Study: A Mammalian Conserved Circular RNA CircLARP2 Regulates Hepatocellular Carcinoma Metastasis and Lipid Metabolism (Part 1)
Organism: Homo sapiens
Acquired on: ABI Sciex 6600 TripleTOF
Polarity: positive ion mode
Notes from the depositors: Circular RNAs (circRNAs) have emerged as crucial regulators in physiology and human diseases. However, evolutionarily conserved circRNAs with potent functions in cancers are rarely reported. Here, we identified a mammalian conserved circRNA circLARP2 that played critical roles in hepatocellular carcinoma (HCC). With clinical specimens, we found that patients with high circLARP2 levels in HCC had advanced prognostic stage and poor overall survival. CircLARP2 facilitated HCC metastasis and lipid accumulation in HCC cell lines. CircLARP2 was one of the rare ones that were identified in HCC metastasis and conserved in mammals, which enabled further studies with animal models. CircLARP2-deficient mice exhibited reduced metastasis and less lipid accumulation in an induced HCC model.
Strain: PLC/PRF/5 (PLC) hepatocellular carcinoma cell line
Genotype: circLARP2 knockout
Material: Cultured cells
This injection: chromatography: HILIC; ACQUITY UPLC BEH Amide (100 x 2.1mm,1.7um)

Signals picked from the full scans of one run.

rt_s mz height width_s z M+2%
250 606.772 3.3e3 6 - -
250 318.965 3.0e3 5 - -
250 679.992 2.7e3 4 - -
250 774.885 2.4e3 8 - -
250 779.964 2.3e3 4 - -
250 611.849 2.1e3 6 - -
250 91.053 2.1e3 6 - -
251 378.983 1.8e4 6 1 26
251 186.074 1.5e4 4 1 -
251 138.053 1.3e4 5 1 -
251 770.890 1.3e4 5 1 54
251 672.913 1.3e4 5 1 48
251 243.052 9.1e3 6 1 -
251 168.065 7.1e3 5 - -
251 735.876 6.3e3 6 1 -
251 574.936 6.3e3 6 1 44
251 829.854 4.7e3 7 1 64
251 118.063 4.3e3 5 - -
251 222.094 4.0e3 6 - -
251 637.897 3.7e3 7 1 -
251 771.887 3.0e3 8 - -
252 298.008 8.2e3 5 - -
252 222.096 5.6e3 6 - -
252 470.804 4.6e3 7 - -
252 358.031 4.4e3 6 - -
252 196.958 4.2e3 5 - -
252 144.063 3.8e3 6 - -
252 237.984 3.3e3 3 - -
252 927.828 2.6e3 8 1 70
252 472.802 2.5e3 14 - -
252 868.863 2.0e3 4 - -
252 607.002 3.7e3 7 1 74
252 806.945 2.0e3 5 - -
253 802.951 1.4e4 5 1 49
253 411.045 1.3e4 4 - -
253 704.976 1.0e4 5 1 47
253 511.021 8.6e3 5 1 13
253 548.029 7.0e3 3 1 42
253 450.056 4.4e3 4 - -
253 675.853 4.0e3 6 - -
253 841.958 3.2e3 7 - -
253 743.984 3.2e3 5 - -
253 575.872 3.1e3 11 - -
253 413.043 2.8e3 6 - -
253 876.022 2.3e3 3 - -
253 843.960 2.1e3 4 - -
254 727.905 5.5e3 6 1 55
254 379.920 4.8e3 12 - -
254 580.095 4.6e3 4 - -
254 606.994 4.4e3 5 1 61
254 874.023 3.7e3 4 - -
254 629.924 2.8e3 11 - -
254 681.922 2.4e3 4 - -
254 739.823 2.2e3 9 - -
254 744.919 2.2e3 4 - -
254 573.014 1.7e4 5 1 37
254 546.110 8.4e3 4 1 35
254 840.042 8.1e3 4 1 60
254 866.942 6.9e3 5 1 56
254 772.963 6.7e3 6 1 -
254 365.973 6.1e3 5 - -
254 673.850 5.7e3 10 - -
254 742.064 5.6e3 5 1 47
254 964.919 4.6e3 6 - -
254 644.086 3.1e3 5 - -
254 1062.896 3.0e3 6 1 75
254 479.037 3.0e3 5 - -
254 437.047 2.8e3 3 - -
254 966.925 2.8e3 9 - -
255 603.915 1.5e4 8 1 16
255 407.962 1.0e4 9 1 -
255 505.938 4.3e3 9 - -
255 674.986 4.1e3 4 - -
255 966.916 3.4e3 7 - -
255 207.375 3.0e3 8 - -
255 659.900 2.9e3 5 - -
255 139.940 2.7e3 6 - -
256 893.848 1.8e4 8 1 65
256 267.996 1.0e4 6 1 19
256 991.824 9.7e3 7 1 76
256 308.987 7.0e3 6 - -
256 799.869 5.5e3 9 - -
256 309.986 5.1e3 8 1 -
256 1189.772 4.7e3 5 1 -
256 1187.783 3.8e3 5 - -
256 1093.795 2.4e3 7 - -
256 771.819 2.4e3 5 - -
256 561.924 2.4e3 5 - -
256 614.809 2.3e3 6 - -
256 1160.876 2.3e3 6 - -
256 434.866 1.3e4 8 - -
256 1089.802 6.6e3 7 1 95
256 897.845 4.5e3 8 - -
256 136.520 4.4e3 9 - -
256 995.819 3.2e3 7 - -
257 1018.726 1.8e4 5 1 80
257 826.767 1.1e4 6 1 27
257 234.192 9.1e3 5 - -
257 331.863 6.1e3 7 - -
257 960.690 5.0e3 6 - -
